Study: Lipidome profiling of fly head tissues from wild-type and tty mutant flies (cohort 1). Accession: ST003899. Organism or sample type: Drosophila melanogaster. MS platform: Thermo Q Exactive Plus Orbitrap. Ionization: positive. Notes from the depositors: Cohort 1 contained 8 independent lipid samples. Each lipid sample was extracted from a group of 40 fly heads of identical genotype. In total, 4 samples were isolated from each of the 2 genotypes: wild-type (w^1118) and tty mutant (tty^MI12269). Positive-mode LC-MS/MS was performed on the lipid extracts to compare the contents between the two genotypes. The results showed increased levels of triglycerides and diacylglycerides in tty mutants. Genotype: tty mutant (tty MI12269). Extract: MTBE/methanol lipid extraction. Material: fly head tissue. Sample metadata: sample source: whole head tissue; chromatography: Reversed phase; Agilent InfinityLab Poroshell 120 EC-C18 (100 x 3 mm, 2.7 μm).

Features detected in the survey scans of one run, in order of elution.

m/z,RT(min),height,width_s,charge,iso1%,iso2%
431.891,8.11,2.8e5,23,-,-,-
429.301,8.11,1.6e5,12,2,60,-
331.187,8.11,6.9e4,22,-,-,-
470.841,8.11,6.3e4,21,-,-,-
416.220,8.11,4.6e4,9,-,-,-
767.498,8.12,6.5e4,12,1,36,-
842.574,8.12,6.0e4,12,-,-,-
369.169,8.12,4.6e4,13,-,-,-
332.331,8.13,2.8e5,13,-,-,-
450.873,8.13,2.5e5,23,1,13,-
595.288,8.13,9.0e4,18,-,-,-
678.442,8.14,4.4e5,12,-,-,-
407.288,8.14,1.2e5,9,-,-,-
724.451,8.14,5.2e4,11,1,38,-
577.277,8.14,4.7e4,16,-,-,-
337.180,8.14,9.7e4,13,-,-,-
432.265,8.14,5.9e4,18,-,-,-
366.139,8.15,3.0e5,22,-,-,-
319.169,8.15,6.3e4,10,-,-,-
530.238,8.15,5.1e4,10,1,37,-
355.152,8.15,4.8e4,15,-,-,-
345.161,8.16,1.1e5,18,-,-,-
374.196,8.16,9.4e4,22,-,-,-
318.300,8.16,9.1e4,20,-,-,-
680.425,8.16,7.0e4,12,-,-,-
333.334,8.16,6.7e4,13,-,-,-
407.789,8.16,5.3e4,11,-,-,-
532.286,8.16,4.9e4,10,-,-,-
416.258,8.17,4.9e4,11,1,43,-
707.282,8.17,4.8e4,14,-,-,-
381.110,8.18,1.1e5,22,-,-,-
556.442,8.18,8.9e4,13,-,-,-
634.416,8.19,4.9e5,13,1,37,8
416.243,8.19,2.6e5,21,1,28,-
468.389,8.19,2.4e5,15,1,25,-
350.305,8.19,5.6e4,33,-,-,-
572.291,8.19,5.6e4,17,-,-,-
351.135,8.19,5.2e4,10,-,-,-
361.184,8.20,5.1e5,19,1,9,-
389.215,8.20,2.2e5,19,-,-,-
329.316,8.20,1.9e5,12,1,20,-
679.445,8.20,1.5e5,13,1,25,-
385.317,8.20,4.8e4,11,-,-,-
520.267,8.21,5.1e5,17,1,26,5
553.277,8.21,1.4e5,17,-,-,-
592.372,8.21,1.3e5,12,1,26,-
754.521,8.21,1.2e5,10,-,-,-
371.198,8.21,9.5e4,11,-,-,-
354.206,8.21,8.7e4,13,-,-,-
542.249,8.21,7.7e4,15,1,29,-
636.398,8.21,9.5e4,12,-,-,-
385.274,8.21,6.3e4,11,2,53,-
350.173,8.22,4.3e5,12,1,16,33
593.269,8.22,6.0e4,21,-,-,-
590.390,8.23,4.4e5,13,1,36,7
571.288,8.23,1.7e5,20,-,-,-
372.241,8.23,1.3e5,13,1,25,-
461.297,8.23,1.2e5,13,-,-,-
416.267,8.24,3.6e5,15,-,-,-
504.320,8.24,3.4e5,14,1,25,5
336.311,8.24,3.3e5,15,-,-,-
380.337,8.24,2.4e5,13,1,22,-
424.363,8.24,2.3e5,13,1,24,-
330.210,8.24,1.8e5,17,-,-,-
319.284,8.24,1.5e5,13,1,22,-
355.215,8.24,1.3e5,14,1,20,-
548.346,8.25,1.6e5,13,1,29,-
512.416,8.25,1.5e5,13,1,28,-
496.267,8.25,1.0e5,19,-,-,-
366.275,8.25,9.0e4,12,-,-,-
363.310,8.25,8.8e4,12,-,-,-
377.197,8.25,7.5e4,15,-,-,-
460.294,8.26,4.9e5,13,-,-,-
572.437,8.27,5.7e4,13,1,32,-
335.165,8.27,1.3e5,17,-,-,-
440.268,8.27,8.1e4,11,1,21,-
417.271,8.27,7.3e4,13,-,-,-
936.568,8.27,4.8e4,8,1,54,-
421.223,8.28,1.1e5,16,-,-,-
528.411,8.28,9.7e4,14,-,-,-
337.314,8.28,6.3e4,15,-,-,-
501.408,8.28,5.1e4,12,1,31,-
465.249,8.29,7.5e4,11,-,-,-
546.364,8.31,3.6e5,13,-,-,-
357.147,8.31,1.2e5,17,-,-,-
368.316,8.31,9.5e4,22,-,-,-
443.205,8.31,5.6e4,19,-,-,-
423.330,8.33,6.7e4,12,-,-,-
547.367,8.34,1.1e5,12,1,23,-
325.274,8.34,5.4e4,24,-,-,-
502.337,8.36,2.8e5,11,-,-,-
422.326,8.36,2.3e5,10,-,-,-
483.271,8.36,1.6e5,13,1,29,-
484.384,8.36,1.2e5,12,-,-,-
378.357,8.36,1.2e5,21,1,36,-
339.172,8.36,6.5e4,11,-,-,-
507.293,8.36,4.6e4,15,-,-,-
313.234,8.37,1.6e5,17,-,-,-
465.261,8.37,1.0e5,15,1,33,-
317.151,8.37,6.5e4,13,-,-,-
892.541,8.37,5.5e4,11,1,57,-
392.373,8.37,4.6e4,11,-,-,-
459.314,8.38,5.4e4,12,-,-,-
505.254,8.39,5.7e4,4,-,-,-
341.094,8.39,5.6e4,12,1,34,-
301.177,8.40,1.7e5,14,-,-,-
315.195,8.40,1.1e5,15,-,-,-
503.341,8.40,8.7e4,10,-,-,-
726.354,8.40,6.7e4,13,-,-,-
848.515,8.40,5.3e4,13,-,-,-
338.277,8.40,9.6e4,16,-,-,-
416.337,8.40,6.3e4,17,-,-,-
390.170,8.40,5.3e4,9,-,-,-
512.228,8.41,9.7e4,14,-,-,-
400.333,8.41,5.9e4,9,-,-,-
354.277,8.41,5.8e4,12,-,-,-
309.283,8.42,2.1e5,17,-,-,-
533.206,8.42,5.8e4,7,-,-,-
337.273,8.43,3.8e5,19,-,-,-
725.350,8.43,1.7e5,11,-,-,-
458.311,8.44,1.8e5,11,-,-,-
465.207,8.44,6.8e4,13,-,-,-
339.250,8.44,6.2e4,7,-,-,-
311.221,8.44,5.8e4,6,-,-,-
474.281,8.45,4.4e5,12,1,29,-
302.269,8.45,1.5e5,24,-,-,-
544.359,8.45,1.1e5,10,1,40,-
528.251,8.45,6.1e4,12,-,-,-
440.358,8.46,1.8e5,12,1,32,-
368.292,8.46,6.4e4,15,-,-,-
502.377,8.46,5.3e4,11,-,-,-
579.293,8.46,3.4e5,13,-,-,-
511.224,8.46,3.2e5,12,-,-,-
326.378,8.46,1.2e5,12,1,32,-
614.330,8.46,1.0e5,13,-,-,-
328.248,8.46,1.0e5,11,-,-,-
411.332,8.46,9.5e4,10,-,-,-
472.340,8.46,9.5e4,15,-,-,-
463.266,8.46,5.8e4,13,-,-,-
804.489,8.46,5.3e4,8,-,-,-
408.249,8.46,4.7e4,11,-,-,-
522.249,8.47,6.7e4,8,-,-,-
781.447,8.47,5.4e4,7,-,-,-
385.210,8.48,2.0e5,16,-,-,-
739.466,8.48,1.1e5,8,-,-,-
558.375,8.48,7.8e4,12,1,34,-
393.161,8.48,7.1e4,11,-,-,-
381.256,8.49,6.7e4,16,-,-,-
380.300,8.49,5.2e4,8,-,-,-
366.263,8.50,1.5e5,23,1,34,-
419.275,8.50,1.4e5,15,-,-,-
313.143,8.50,1.3e5,15,-,-,-
390.238,8.50,9.0e4,11,-,-,-
325.158,8.50,8.8e4,25,-,-,-
644.494,8.50,8.6e4,15,1,51,-
629.423,8.50,7.9e4,7,-,-,-
474.306,8.50,7.7e4,10,-,-,-
302.144,8.50,5.9e4,13,-,-,-
420.295,8.51,4.0e5,15,1,22,-
396.332,8.51,2.9e5,12,1,27,-
738.463,8.51,2.2e5,11,-,-,-
619.285,8.51,1.9e5,18,1,32,-
580.296,8.51,1.2e5,15,-,-,-
414.284,8.51,1.2e5,11,-,-,-
401.256,8.51,9.8e4,12,-,-,-
661.355,8.51,8.9e4,7,1,34,-
421.232,8.51,8.8e4,15,-,-,-
459.190,8.51,7.5e4,8,-,-,-
343.169,8.51,7.2e4,12,-,-,-
444.308,8.51,7.1e4,16,-,-,-
361.440,8.51,7.1e4,10,-,-,-
759.392,8.51,7.0e4,7,-,-,-
415.143,8.51,4.6e4,9,-,-,-
392.264,8.52,4.9e5,16,1,27,-
371.327,8.52,1.5e5,12,1,28,-
380.279,8.52,1.0e5,13,-,-,-
471.271,8.52,6.8e4,10,-,-,-
534.390,8.52,6.4e4,12,-,-,-
440.410,8.52,6.4e4,7,-,-,-
348.289,8.52,5.2e4,9,-,-,-
621.324,8.52,4.6e4,16,-,-,-
330.336,8.53,1.9e5,12,1,23,-
340.161,8.53,6.8e4,13,-,-,-
311.221,8.53,6.0e4,6,-,-,-
314.269,8.53,5.1e4,5,-,-,-
379.305,8.53,5.1e4,7,-,-,-
697.319,8.53,4.6e4,10,-,-,-
389.111,8.53,2.0e5,12,-,-,-
544.264,8.53,1.8e5,15,1,27,-
305.159,8.53,1.4e5,13,1,23,-
392.290,8.53,8.6e4,5,1,34,-
366.285,8.53,6.6e4,11,-,-,-
489.361,8.54,2.6e5,11,1,20,-
655.326,8.54,1.0e5,8,-,-,-
405.186,8.54,8.1e4,12,-,-,-
301.141,8.55,2.6e5,21,-,-,-
375.214,8.55,4.8e4,12,-,-,-
483.419,8.56,2.1e5,17,-,-,-
324.217,8.56,1.2e5,19,-,-,-
524.288,8.56,6.1e4,10,-,-,-
460.326,8.56,6.0e4,14,-,-,-
339.157,8.57,4.4e5,15,-,-,-
335.279,8.57,3.0e5,12,1,23,-
600.468,8.57,2.4e5,13,1,33,-
332.316,8.57,1.3e5,11,-,-,-
392.291,8.57,8.0e4,7,-,-,-
370.258,8.57,7.8e4,12,-,-,-
355.131,8.57,6.7e4,7,-,-,-
317.175,8.57,5.6e4,9,-,-,-
386.326,8.58,1.3e5,13,-,-,-
371.101,8.58,7.3e4,8,-,-,-
344.225,8.59,3.4e5,15,-,-,-
490.290,8.59,1.1e5,13,-,-,-
408.286,8.59,1.0e5,19,-,-,-
650.370,8.59,5.7e4,9,-,-,-
388.251,8.59,4.8e4,10,-,-,-
510.240,8.59,4.6e4,8,-,-,-
352.306,8.59,4.7e5,33,1,23,-
349.181,8.59,2.0e5,16,1,23,-
493.214,8.59,6.0e4,11,-,-,-
531.269,8.59,6.0e4,9,-,-,-
656.311,8.59,5.5e4,10,-,-,-
330.264,8.59,5.2e4,10,-,-,-
491.277,8.60,1.1e5,11,-,-,-
484.422,8.60,6.5e4,15,-,-,-
515.424,8.60,5.2e4,10,-,-,-
687.330,8.60,4.8e4,10,-,-,-
556.442,8.61,3.9e5,13,1,43,-
444.332,8.62,4.1e5,12,1,30,-
509.287,8.62,1.9e5,13,1,30,-
497.434,8.63,1.5e5,16,1,30,-
371.163,8.63,1.0e5,18,1,33,-
335.258,8.63,6.9e4,16,-,-,-
329.268,8.63,5.3e4,13,-,-,-
469.403,8.66,1.1e5,17,-,-,-
345.228,8.66,6.6e4,16,-,-,-
313.158,8.67,2.3e5,12,1,29,-
440.337,8.67,4.9e4,12,-,-,-
367.303,8.67,4.7e4,10,-,-,-
353.151,8.68,2.5e5,12,1,24,-
311.179,8.68,2.0e5,11,-,-,-
392.258,8.68,6.6e4,11,-,-,-
408.251,8.68,5.8e4,7,-,-,-
512.416,8.69,4.3e5,13,1,27,7
448.243,8.69,2.1e5,12,1,22,7
327.337,8.69,1.4e5,11,1,26,-
336.274,8.69,1.0e5,17,-,-,-
376.227,8.69,1.0e5,9,1,26,-
341.352,8.69,6.3e4,11,-,-,-
371.212,8.69,5.1e4,11,-,-,-
401.309,8.69,4.9e4,10,-,-,-
518.324,8.70,3.8e5,12,1,32,5
369.182,8.70,3.1e5,11,1,27,-
345.185,8.70,1.6e5,10,-,-,-
366.300,8.70,1.5e5,19,-,-,-
365.230,8.71,6.5e4,11,-,-,-
312.183,8.71,5.3e4,11,-,-,-
346.216,8.72,2.9e5,11,-,-,-
400.306,8.72,1.9e5,12,-,-,-
573.303,8.72,1.7e5,13,1,30,-
311.258,8.74,2.9e5,18,1,20,-
555.293,8.74,2.3e5,13,-,-,-
347.220,8.74,8.8e4,12,-,-,-
595.285,8.74,6.2e4,13,-,-,-
364.227,8.75,1.7e5,12,-,-,-
556.296,8.77,6.4e4,15,-,-,-
634.452,8.78,5.1e4,4,-,-,-
650.138,8.78,2.4e5,28,-,-,-
520.241,8.78,4.9e4,16,-,-,-
321.240,8.79,4.5e5,17,1,20,-
372.347,8.79,3.6e5,14,1,27,-
468.389,8.79,3.4e5,15,1,26,4
670.327,8.79,1.6e5,11,1,31,-
652.134,8.79,8.4e4,27,-,-,-
418.295,8.79,6.9e4,15,-,-,-
360.362,8.79,5.3e4,14,1,31,-
498.259,8.80,2.7e5,19,1,28,-
356.279,8.80,1.6e5,12,1,22,-
402.358,8.81,7.2e4,15,-,-,-
354.337,8.81,6.9e4,12,-,-,-
498.282,8.82,1.4e5,15,-,-,-
339.289,8.82,1.4e5,27,-,-,-
412.342,8.82,1.1e5,13,1,27,-
590.426,8.82,5.6e4,13,1,39,-
356.247,8.83,1.9e5,15,-,-,-
708.456,8.83,4.8e4,7,1,29,-
356.352,8.85,6.6e4,21,-,-,-
485.287,8.86,3.5e5,14,1,27,-
341.154,8.86,1.2e5,16,-,-,-
394.329,8.86,1.2e5,12,-,-,-
507.269,8.86,1.1e5,12,-,-,-
392.313,8.86,9.1e4,21,-,-,-
337.214,8.86,5.9e4,16,-,-,-
467.277,8.87,2.3e5,12,1,29,-
651.141,8.87,8.9e4,27,-,-,-
418.306,8.87,7.3e4,10,-,-,-
664.430,8.87,5.8e4,11,-,-,-
340.285,8.87,5.7e4,14,-,-,-
370.331,8.89,2.9e5,22,1,22,-
395.400,8.89,2.7e5,11,1,29,-
317.208,8.89,9.1e4,11,-,-,-
425.366,8.89,5.6e4,12,-,-,-
375.238,8.89,5.3e4,10,-,-,-
320.316,8.90,1.6e5,13,-,-,-
582.312,8.90,1.2e5,14,-,-,-
621.301,8.90,1.1e5,14,1,37,-
680.261,8.90,6.6e4,12,-,-,-
449.266,8.90,6.2e4,12,-,-,-
339.196,8.90,5.1e4,11,-,-,-
405.228,8.91,5.1e4,11,-,-,-
383.246,8.91,9.2e4,14,-,-,-
599.319,8.92,3.0e5,15,1,34,-
424.363,8.92,2.2e5,13,-,-,-
400.273,8.92,1.4e5,13,-,-,-
699.184,8.92,9.7e4,9,-,-,-
540.447,8.92,6.8e4,14,1,39,-
363.196,8.92,6.6e4,18,-,-,-
925.529,8.92,5.2e4,8,1,47,-
550.245,8.92,4.6e4,8,-,-,-
683.210,8.93,2.8e5,12,1,41,12
444.299,8.93,2.8e5,13,-,-,-
532.351,8.93,2.3e5,12,-,-,-
496.421,8.93,1.3e5,12,1,30,-
434.267,8.93,1.3e5,10,-,-,-
490.233,8.93,1.1e5,12,-,-,-
576.378,8.93,1.1e5,11,-,-,-
546.400,8.93,8.3e4,12,1,42,-
620.404,8.93,7.5e4,13,-,-,-
488.325,8.94,3.1e5,13,-,-,-
903.547,8.94,1.4e5,9,1,44,-
347.315,8.94,8.9e4,13,1,24,-
358.241,8.95,1.6e5,15,-,-,-
475.262,8.96,3.6e5,12,-,-,-
449.255,8.96,7.7e4,13,-,-,-
533.355,8.96,6.6e4,13,-,-,-
644.494,8.96,6.0e4,18,-,-,-
493.281,8.96,5.9e4,11,-,-,-
445.302,8.96,5.5e4,11,-,-,-
720.489,8.96,5.1e4,12,-,-,-
490.337,8.97,4.8e5,12,1,28,6
329.159,8.97,3.4e5,11,1,15,-
581.309,8.97,3.2e5,15,-,-,-
504.353,8.97,3.2e5,12,1,32,-
496.241,8.97,2.3e5,15,1,27,-
303.289,8.97,1.0e5,13,-,-,-
502.374,8.97,9.0e4,15,-,-,-
329.211,8.97,8.6e4,11,1,23,-
676.463,8.97,7.4e4,15,-,-,-
471.236,8.97,5.4e4,10,-,-,-
426.218,8.97,5.2e4,11,-,-,-
348.290,8.97,4.6e4,13,-,-,-
525.302,8.97,2.6e5,14,1,18,-
364.342,8.97,1.9e5,14,1,19,-
408.368,8.97,1.3e5,13,-,-,-
546.280,8.97,1.2e5,17,-,-,-
476.322,8.97,7.6e4,11,-,-,-
504.306,8.97,4.9e4,11,-,-,-
350.290,8.98,6.0e4,28,-,-,-
448.291,8.99,1.6e5,12,-,-,-
366.321,8.99,8.8e4,15,-,-,-
380.337,8.99,8.2e4,17,-,-,-
595.318,8.99,7.8e4,18,-,-,-
385.178,9.00,5.3e4,19,-,-,-
482.324,9.01,4.3e5,12,1,24,6
425.214,9.01,2.5e5,11,-,-,-
324.290,9.01,4.9e4,20,-,-,-
489.328,9.02,7.5e4,12,-,-,-
449.294,9.02,4.8e4,10,-,-,-
493.292,9.03,1.2e5,14,-,-,-
406.308,9.03,1.1e5,22,1,30,-
422.324,9.03,6.1e4,10,-,-,-
511.303,9.04,2.3e5,14,1,30,-
346.332,9.04,1.7e5,13,1,24,-
929.563,9.04,6.1e4,7,-,-,-
396.347,9.07,6.3e4,15,1,26,-
458.347,9.08,7.5e4,15,1,27,-
653.300,9.09,9.8e4,13,-,-,-
440.277,9.10,4.8e5,12,1,23,-
337.274,9.10,2.6e5,20,1,30,-
314.190,9.10,2.0e5,11,-,-,-
333.204,9.10,1.0e5,12,-,-,-
462.259,9.10,7.4e4,11,-,-,-
313.154,9.10,7.4e4,12,-,-,-
309.203,9.10,3.4e5,15,1,18,-
394.306,9.10,1.0e5,13,1,26,-
670.327,9.10,9.1e4,13,-,-,-
302.241,9.10,6.7e4,15,-,-,-
533.285,9.10,6.4e4,13,-,-,-
309.164,9.10,5.1e4,16,-,-,-
332.279,9.11,1.5e5,16,1,21,-
353.130,9.11,9.3e4,10,-,-,-
558.295,9.12,6.0e4,13,1,38,-
360.232,9.13,9.5e4,11,-,-,-
331.284,9.13,5.1e4,18,-,-,-
332.201,9.14,4.1e5,12,-,-,-
337.156,9.14,3.3e5,11,1,30,-
301.237,9.14,3.0e5,18,-,-,-
322.295,9.14,1.5e5,15,-,-,-
632.437,9.14,8.0e4,10,-,-,-
345.227,9.14,6.4e4,12,-,-,-
